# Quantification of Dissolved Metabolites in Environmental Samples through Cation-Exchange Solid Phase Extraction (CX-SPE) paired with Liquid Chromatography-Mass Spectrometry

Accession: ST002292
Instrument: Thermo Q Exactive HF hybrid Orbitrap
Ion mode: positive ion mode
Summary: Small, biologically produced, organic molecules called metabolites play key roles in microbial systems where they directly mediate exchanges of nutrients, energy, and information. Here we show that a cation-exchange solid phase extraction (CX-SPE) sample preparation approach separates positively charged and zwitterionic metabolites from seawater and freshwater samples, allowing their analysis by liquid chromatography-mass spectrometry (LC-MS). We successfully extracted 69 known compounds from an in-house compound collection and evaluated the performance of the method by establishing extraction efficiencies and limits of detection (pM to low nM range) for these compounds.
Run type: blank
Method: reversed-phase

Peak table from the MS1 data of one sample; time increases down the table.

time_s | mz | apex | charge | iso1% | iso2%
265 | 158.986 | 9.8e4 | - | - | -
266 | 149.035 | 9.9e4 | - | - | -
266 | 277.329 | 9.8e4 | - | - | -
266 | 355.474 | 1.0e5 | - | - | -
266 | 111.021 | 4.6e5 | - | - | -
267 | 163.003 | 2.7e5 | - | - | -
267 | 177.011 | 1.2e5 | - | - | -
267 | 292.986 | 1.2e5 | - | - | -
267 | 113.060 | 9.6e4 | - | - | -
268 | 155.993 | 1.3e5 | - | - | -
268 | 177.128 | 1.1e5 | - | - | -
268 | 250.461 | 9.8e4 | - | - | -
268 | 280.176 | 1.2e5 | - | - | -
268 | 263.149 | 9.6e4 | - | - | -
268 | 217.982 | 3.2e5 | - | - | -
268 | 105.034 | 2.3e5 | - | - | -
268 | 261.969 | 2.0e5 | - | - | -
268 | 285.131 | 1.0e5 | - | - | -
268 | 278.061 | 9.7e4 | - | - | -
269 | 209.008 | 1.9e5 | - | - | -
269 | 255.045 | 1.3e5 | - | - | -
269 | 173.995 | 1.0e5 | - | - | -
269 | 250.066 | 9.5e4 | - | - | -
269 | 375.292 | 1.7e5 | - | - | -
269 | 302.953 | 1.3e5 | - | - | -
269 | 272.090 | 1.2e5 | - | - | -
270 | 187.993 | 1.8e5 | - | - | -
270 | 165.985 | 1.6e5 | - | - | -
271 | 271.973 | 1.6e5 | - | - | -
271 | 563.317 | 9.9e4 | - | - | -
272 | 91.055 | 9.9e4 | - | - | -
272 | 204.951 | 1.5e5 | - | - | -
272 | 177.011 | 1.0e5 | - | - | -
272 | 146.032 | 1.0e5 | - | - | -
272 | 163.003 | 3.0e5 | - | - | -
273 | 173.995 | 1.2e5 | - | - | -
273 | 116.071 | 9.4e4 | - | - | -
273 | 111.021 | 4.6e5 | - | - | -
273 | 165.985 | 1.8e5 | - | - | -
273 | 109.102 | 9.7e4 | - | - | -
